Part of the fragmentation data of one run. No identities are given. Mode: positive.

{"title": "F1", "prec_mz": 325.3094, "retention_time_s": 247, "peak_list": [[208.1730, 1000], [308.2541, 507], [195.0341, 464], [115.0768, 426], [180.1715, 417], [116.0828, 272], [83.0876, 237], [87.0455, 236], [202.0520, 205], [180.1846, 203], [280.0884, 169], [280.1063, 169], [177.1612, 154], [307.2451, 152], [163.1469, 148], [274.9665, 144], [116.9649, 125], [201.0452, 123], [59.0638, 117], [290.2192, 98], [57.0687, 87], [101.0618, 87], [55.0575, 86], [69.0716, 66], [284.9550, 49], [109.0998, 30]]}

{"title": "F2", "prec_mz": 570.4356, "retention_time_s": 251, "peak_list": [[570.4369, 1000], [177.0898, 605], [553.4823, 510], [517.4619, 445], [489.4574, 247], [535.4670, 233], [507.4755, 148], [371.2086, 124], [255.2281, 91], [281.2495, 86], [133.0648, 69], [133.0852, 59], [489.4776, 57], [517.4908, 52], [255.2409, 46], [377.3327, 44], [535.4506, 40], [273.2459, 28], [263.2429, 28], [133.1015, 20], [221.2321, 17]]}

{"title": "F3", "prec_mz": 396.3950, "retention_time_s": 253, "peak_list": [[59.0630, 1000], [149.0236, 504], [396.3925, 371], [379.2105, 232], [101.0603, 114], [379.3070, 80], [249.0775, 74], [261.1494, 68], [379.2354, 57], [361.3474, 44], [379.3529, 30], [119.0676, 25], [379.1866, 25], [379.3739, 25], [379.2791, 20]]}

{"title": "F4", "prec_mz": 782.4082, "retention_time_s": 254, "peak_list": [[782.4124, 1000], [184.0711, 40], [674.9095, 14], [699.4164, 10], [747.5176, 8], [675.4354, 8], [219.1776, 8], [284.6906, 8], [674.9351, 7], [574.3771, 7], [581.3702, 7], [779.9133, 7], [598.2572, 6]]}

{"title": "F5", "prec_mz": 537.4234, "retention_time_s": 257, "peak_list": [[537.4227, 1000], [195.0345, 577], [59.0624, 206], [281.0549, 108], [477.3191, 103], [504.1148, 83], [282.0524, 75], [520.1287, 57], [116.9679, 51], [433.2997, 49], [457.3588, 42], [479.3049, 40], [361.3313, 35], [477.1821, 34], [342.0139, 34], [337.2101, 34], [433.2580, 33], [416.0463, 32], [417.1550, 30], [300.0657, 27], [417.2867, 27], [282.0612, 27], [148.0784, 26], [504.5648, 24], [502.3955, 24], [134.9805, 23], [147.0636, 22], [327.9762, 21]]}

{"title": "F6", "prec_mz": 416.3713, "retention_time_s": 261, "peak_list": [[399.2505, 1000], [416.3732, 496], [399.3422, 362], [299.1721, 157], [193.1225, 154], [399.3199, 152], [399.2737, 123], [381.3405, 117], [381.3091, 110], [356.2550, 109], [119.0874, 87], [199.0740, 87], [296.1975, 62], [381.2325, 57], [107.0534, 54], [191.1386, 53], [281.2395, 49], [135.0802, 48], [259.1972, 47], [311.3002, 38], [299.1500, 38], [255.1951, 35], [175.0178, 34], [190.9142, 30]]}

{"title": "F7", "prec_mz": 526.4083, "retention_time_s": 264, "peak_list": [[177.0898, 1000], [327.1979, 402], [327.1765, 153], [133.0859, 140], [133.0654, 122], [509.4055, 101], [89.0600, 69], [283.1771, 65], [422.1926, 59], [509.3271, 58], [509.3787, 58], [508.2336, 58], [491.4494, 50], [195.0329, 45], [509.4226, 43], [473.4273, 35], [227.2021, 34], [509.4328, 29], [425.3070, 26], [59.0536, 25], [87.0451, 24], [491.3008, 21], [491.4697, 21], [256.2607, 20]]}

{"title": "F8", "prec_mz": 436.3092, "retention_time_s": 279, "peak_list": [[376.2879, 1000], [436.3114, 953], [419.1670, 863], [419.3214, 508], [149.0228, 261], [394.2933, 186], [374.2771, 147], [242.2806, 125], [127.1508, 111], [374.2648, 86], [419.2984, 73], [394.3260, 35], [391.2827, 35], [71.0862, 30], [275.1763, 30], [148.1155, 22], [57.0771, 20]]}

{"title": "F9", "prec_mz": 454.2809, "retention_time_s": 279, "peak_list": [[454.2763, 1000], [394.2636, 976], [419.3966, 630], [437.3959, 197], [170.0149, 164], [352.2097, 157], [141.0916, 99], [101.0584, 63], [101.0648, 63], [155.9906, 26]]}

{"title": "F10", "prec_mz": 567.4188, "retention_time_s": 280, "peak_list": [[567.4128, 1000], [549.3949, 497], [225.1662, 111], [211.1439, 94], [223.1479, 83], [429.3053, 76], [209.1328, 67], [133.1042, 64], [81.0686, 62], [145.1045, 44], [237.1657, 43], [487.3538, 31], [159.0897, 23], [146.1076, 22], [283.2164, 16], [175.1562, 12], [120.0927, 10]]}

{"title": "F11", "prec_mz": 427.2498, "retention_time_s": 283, "peak_list": [[427.2507, 1000], [179.0009, 222], [261.0800, 109], [164.9799, 103], [247.0662, 79], [194.9983, 66], [410.2917, 41], [265.0773, 33], [345.1465, 25], [410.4038, 20], [101.0625, 14], [329.1366, 12], [324.3304, 12], [180.9770, 9]]}

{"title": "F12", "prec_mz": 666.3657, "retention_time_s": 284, "peak_list": [[666.3667, 1000], [621.3089, 813], [509.1852, 108], [565.2483, 76], [453.1215, 24], [433.1525, 22], [335.1744, 17]]}

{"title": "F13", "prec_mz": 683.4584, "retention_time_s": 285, "peak_list": [[683.4614, 1000], [623.3167, 611], [622.3057, 216], [567.2532, 138], [624.4180, 92], [566.2493, 88], [59.0632, 86], [510.1812, 83], [500.4359, 81], [511.2038, 59], [494.3958, 55], [621.3140, 53], [509.1784, 40], [500.4533, 40], [643.2813, 39], [666.3373, 37], [454.1392, 30], [195.0366, 28], [623.2680, 27], [567.2800, 25], [511.1819, 24], [280.1072, 24], [271.2010, 23], [511.1669, 21], [279.1189, 18], [623.1887, 18], [622.3411, 18], [621.2841, 18]]}

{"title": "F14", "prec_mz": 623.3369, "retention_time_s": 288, "peak_list": [[511.1903, 1000], [567.2546, 805], [510.1883, 397], [455.1281, 246], [566.2505, 162], [454.1268, 155], [223.0526, 128], [280.1160, 112], [336.1793, 110], [224.0549, 106], [337.1826, 92], [272.2104, 90], [509.1837, 82], [335.1781, 76], [279.1143, 74], [281.1219, 72], [273.2129, 56], [271.2043, 55], [435.1599, 53], [398.0624, 46], [434.1571, 44], [225.0560, 43], [453.1174, 42], [399.0615, 38], [216.1468, 37], [215.1407, 29], [397.0646, 24], [298.1284, 23]]}

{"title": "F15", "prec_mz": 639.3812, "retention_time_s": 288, "peak_list": [[622.3116, 1000], [566.2499, 415], [510.1876, 318], [454.1266, 260], [509.1847, 211], [336.1812, 118], [565.2482, 113], [453.1229, 96], [335.1774, 93], [279.1146, 84], [621.3103, 78], [272.2091, 71], [280.1180, 70], [223.0517, 66], [271.2059, 57], [623.9469, 52], [224.0551, 43], [620.3207, 31], [215.1429, 27], [398.0643, 25], [216.1459, 20]]}

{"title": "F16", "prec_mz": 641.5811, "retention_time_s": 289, "peak_list": [[624.3199, 1000], [512.1934, 164], [568.2570, 154], [511.1913, 112], [567.2522, 53], [455.1290, 37], [456.1310, 36], [623.3163, 34], [510.1897, 27]]}

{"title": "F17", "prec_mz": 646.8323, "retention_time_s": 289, "peak_list": [[512.1917, 1000], [511.1833, 750], [624.3326, 552], [511.2072, 500], [280.1053, 370], [225.0555, 166]]}

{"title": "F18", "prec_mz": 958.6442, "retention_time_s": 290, "peak_list": [[621.3109, 1000], [958.6464, 434], [509.1851, 109], [565.2477, 97], [338.3428, 21]]}

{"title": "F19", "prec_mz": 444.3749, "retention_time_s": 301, "peak_list": [[427.3119, 1000], [427.3806, 769], [59.0631, 753], [409.3709, 585], [399.2574, 377], [347.3164, 286], [315.1783, 230], [233.1567, 162], [129.0549, 134], [101.0610, 107], [165.0892, 91], [111.0466, 75], [384.2292, 69], [315.1938, 63], [121.0637, 52], [311.2952, 42], [133.0872, 41], [89.0582, 33]]}

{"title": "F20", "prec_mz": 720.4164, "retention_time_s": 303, "peak_list": [[720.4160, 1000], [184.0729, 142], [100.1119, 128], [621.3228, 51], [621.2969, 47], [466.3563, 27], [185.0766, 10]]}

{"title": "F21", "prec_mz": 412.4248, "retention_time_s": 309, "peak_list": [[59.0633, 1000], [412.4283, 781], [395.2657, 534], [395.3832, 150], [293.0048, 146], [310.9782, 116], [232.9814, 96], [218.0175, 84], [100.1151, 70], [395.3998, 69], [175.1326, 69], [352.0345, 65], [217.0145, 57], [149.0175, 57], [117.0924, 52], [87.0433, 52], [377.3440, 45], [377.2947, 45], [311.0107, 41], [307.2390, 41], [367.2961, 33], [162.9433, 30], [395.3021, 23], [395.3409, 23], [395.3669, 23], [377.3934, 23], [163.1532, 22], [203.1260, 22]]}

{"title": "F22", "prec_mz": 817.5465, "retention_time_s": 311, "peak_list": [[817.5466, 1000], [688.3971, 568], [219.1746, 275], [632.3323, 271], [744.4601, 227], [800.5187, 165], [576.2709, 141], [470.2278, 92], [526.2885, 87], [163.1110, 85], [713.4942, 75], [757.5356, 62], [179.1054, 56], [364.1872, 48], [697.5196, 39], [503.2949, 34], [582.3552, 31], [759.5682, 30], [475.2585, 30], [195.0355, 28], [638.4467, 26], [731.5056, 20], [444.2222, 19], [308.1228, 19], [514.4597, 17], [452.2134, 14], [346.1745, 13]]}

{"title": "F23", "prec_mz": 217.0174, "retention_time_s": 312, "peak_list": [[217.0179, 1000], [173.0800, 101], [155.0700, 99], [175.9814, 49], [199.0955, 48], [111.0446, 47], [98.9777, 35], [83.0492, 31], [133.9740, 25], [157.9740, 23], [129.0692, 22], [115.9663, 19], [55.0565, 14], [175.9926, 13], [158.0110, 13], [54.9854, 12], [200.1207, 11], [57.9418, 11], [111.0571, 11], [98.9848, 10], [127.0803, 9], [116.9726, 9], [174.9697, 8], [143.9721, 7], [113.0608, 6]]}

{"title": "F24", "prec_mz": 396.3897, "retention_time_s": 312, "peak_list": [[59.0631, 1000], [149.0218, 857], [379.2161, 464], [396.3949, 348], [101.0601, 290], [261.1465, 128], [113.1338, 102], [249.0755, 72], [57.0727, 70], [379.2448, 53], [351.2430, 51], [367.2492, 41], [195.0349, 30], [71.0871, 29], [55.0585, 28], [121.0280, 28], [87.0467, 25], [217.1004, 24], [217.1497, 24], [379.3284, 21], [379.3587, 21], [361.2292, 21], [361.2453, 21], [355.0196, 20]]}

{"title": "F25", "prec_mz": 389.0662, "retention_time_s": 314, "peak_list": [[195.0355, 1000], [371.0536, 257], [116.9681, 248], [389.0656, 93], [134.9785, 34], [152.9883, 22], [329.0060, 21]]}

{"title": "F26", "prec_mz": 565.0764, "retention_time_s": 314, "peak_list": [[371.0539, 1000], [195.0365, 315], [329.0080, 176], [565.0769, 126], [353.0494, 45], [268.9448, 43], [116.9665, 24]]}

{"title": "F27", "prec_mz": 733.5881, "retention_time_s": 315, "peak_list": [[675.5428, 1000], [184.0728, 375], [733.5872, 319]]}

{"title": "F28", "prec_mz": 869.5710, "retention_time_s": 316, "peak_list": [[675.5425, 1000], [184.0731, 183], [869.5670, 179]]}

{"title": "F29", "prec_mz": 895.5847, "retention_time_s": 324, "peak_list": [[701.5599, 1000], [184.0737, 207], [895.5914, 160]]}

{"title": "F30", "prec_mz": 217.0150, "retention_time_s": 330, "peak_list": [[173.0813, 1000], [111.0443, 966], [155.0714, 899], [55.0564, 488], [157.0161, 476], [98.9758, 423], [175.9809, 356], [83.0502, 265], [115.9678, 265], [199.0923, 252], [127.0738, 252], [129.0694, 203], [155.0608, 167], [133.9727, 155], [176.0006, 119], [115.9599, 96]]}

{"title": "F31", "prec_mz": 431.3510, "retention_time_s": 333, "peak_list": [[237.0824, 1000], [195.0355, 697], [167.0698, 421], [165.0895, 293], [166.0954, 202], [116.9681, 161], [413.3501, 128], [151.0750, 102], [207.1006, 94], [403.3546, 87], [167.0960, 76], [193.0829, 69], [163.1132, 54], [177.0894, 54], [164.1152, 50], [221.1179, 49], [191.1061, 48], [235.1299, 48], [134.9783, 47], [219.1368, 45], [179.0697, 41], [184.0740, 39], [189.0906, 38], [165.0528, 36], [220.1419, 36], [305.2106, 36], [207.1276, 33], [205.1181, 33]]}

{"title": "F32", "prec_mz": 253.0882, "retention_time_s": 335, "peak_list": [[195.0373, 1000], [116.9686, 535], [59.0636, 359], [253.0921, 91], [134.9789, 55], [88.9380, 24], [152.9891, 23], [114.9543, 21]]}

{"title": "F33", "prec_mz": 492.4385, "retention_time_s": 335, "peak_list": [[492.4388, 1000], [429.3655, 959], [475.2978, 939], [363.1696, 811], [307.1143, 475], [419.2365, 467], [447.3512, 291], [251.0449, 198], [447.3333, 159], [149.0219, 107], [419.1942, 77], [419.2144, 77], [149.0998, 61], [141.1722, 59], [165.0956, 48], [57.0715, 43], [85.0995, 35]]}

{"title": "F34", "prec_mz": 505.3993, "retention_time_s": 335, "peak_list": [[505.3989, 1000], [59.0633, 554], [444.9608, 79], [470.3760, 27], [59.0873, 21]]}

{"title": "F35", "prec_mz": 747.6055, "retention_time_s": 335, "peak_list": [[689.5584, 1000], [184.0732, 353], [747.6141, 268]]}

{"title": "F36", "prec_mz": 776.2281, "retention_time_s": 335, "peak_list": [[776.2367, 1000], [371.1017, 404], [355.0695, 354], [184.0728, 333], [429.0907, 248], [445.1220, 208], [281.0514, 208], [741.1867, 174], [341.0185, 159], [717.4431, 113], [503.0971, 108], [185.0777, 88], [593.4513, 87], [741.2229, 61], [754.5245, 55], [415.0338, 45], [359.0234, 43], [299.0612, 43], [266.9979, 40], [297.0835, 39], [223.0628, 34], [519.1427, 32], [774.5746, 32], [593.4250, 28], [503.1216, 26], [749.5531, 23], [190.9978, 16], [741.1438, 15]]}

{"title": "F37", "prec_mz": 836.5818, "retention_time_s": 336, "peak_list": [[778.5383, 1000], [836.5882, 248], [184.0739, 104]]}

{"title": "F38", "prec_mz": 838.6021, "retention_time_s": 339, "peak_list": [[780.5513, 1000], [838.6039, 169], [184.0726, 104]]}

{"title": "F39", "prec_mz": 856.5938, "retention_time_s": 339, "peak_list": [[856.5826, 1000], [798.5704, 355], [579.5192, 286], [578.5204, 81], [839.5448, 66], [577.5123, 61], [59.0626, 48], [184.0741, 38], [796.5544, 22], [839.5746, 17], [578.5434, 16], [711.5309, 16], [662.5380, 15], [579.5840, 9]]}

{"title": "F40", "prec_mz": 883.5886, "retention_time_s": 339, "peak_list": [[689.5589, 1000], [883.5947, 312], [184.0736, 236]]}

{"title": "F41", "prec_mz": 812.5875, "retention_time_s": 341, "peak_list": [[754.5366, 1000], [812.5908, 169], [184.0740, 138]]}

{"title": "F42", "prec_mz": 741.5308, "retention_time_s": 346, "peak_list": [[730.5402, 1000], [558.4867, 699], [682.4779, 601], [693.4541, 303], [184.0740, 245], [552.5168, 232], [569.4490, 157], [682.4994, 143], [682.4531, 93], [724.5498, 89], [558.5146, 78], [146.9878, 60], [706.5477, 44]]}

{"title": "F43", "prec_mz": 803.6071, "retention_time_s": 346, "peak_list": [[219.1743, 1000], [220.1776, 788], [786.5323, 283], [221.1806, 188], [730.4686, 36]]}

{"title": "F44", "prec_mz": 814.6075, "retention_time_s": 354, "peak_list": [[756.5543, 1000], [814.6053, 179], [184.0730, 134]]}

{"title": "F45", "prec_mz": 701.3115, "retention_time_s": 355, "peak_list": [[184.0729, 1000]]}

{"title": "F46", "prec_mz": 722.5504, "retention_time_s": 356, "peak_list": [[722.5529, 1000], [693.0052, 129], [502.4935, 83], [520.5128, 71], [682.4536, 61], [462.7934, 31], [703.5751, 30], [693.5049, 20], [280.2669, 18], [184.0757, 15], [433.2661, 8], [121.1004, 8], [720.2308, 8]]}

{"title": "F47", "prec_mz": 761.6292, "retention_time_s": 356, "peak_list": [[703.5763, 1000], [184.0738, 253], [761.6257, 133]]}

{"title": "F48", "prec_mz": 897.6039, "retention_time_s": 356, "peak_list": [[703.5754, 1000], [184.0732, 186], [897.6025, 162]]}

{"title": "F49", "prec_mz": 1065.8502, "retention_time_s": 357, "peak_list": [[703.5779, 1000], [725.5564, 779], [1065.8406, 374], [184.0742, 163], [666.4789, 146], [704.5786, 130], [627.5370, 83], [726.5566, 48], [542.4865, 25], [542.5035, 22]]}

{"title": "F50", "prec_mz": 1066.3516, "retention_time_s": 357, "peak_list": [[703.5746, 1000], [725.5571, 736], [1066.3550, 598], [704.5776, 563], [726.5534, 395], [184.0735, 235], [666.4911, 181], [542.5018, 71], [543.5006, 49], [667.4773, 47], [542.4766, 22], [185.0698, 21]]}

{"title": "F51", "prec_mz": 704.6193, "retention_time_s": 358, "peak_list": [[184.0734, 1000], [185.0767, 385], [686.5668, 87], [125.0005, 53], [702.3133, 50], [86.0983, 25]]}

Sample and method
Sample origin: Homo sapiens
Study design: Serum from breast cancer patients was profiled by untargeted metabolomics and lipidomics before and after 3 months of aromatase inhibitor therapy. Half of the patients stopped treatment within 6 months because of arthralgia; the other half stayed on therapy for at least 24 months without significant arthralgia. The aim is to find the effects of therapy and profile changes linked to symptoms.
Run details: time: baseline; method: positive mode; material: serum; treatment: before aromatase inhibitor therapy; clinical group: no significant arthralgia, stayed on therapy
Project: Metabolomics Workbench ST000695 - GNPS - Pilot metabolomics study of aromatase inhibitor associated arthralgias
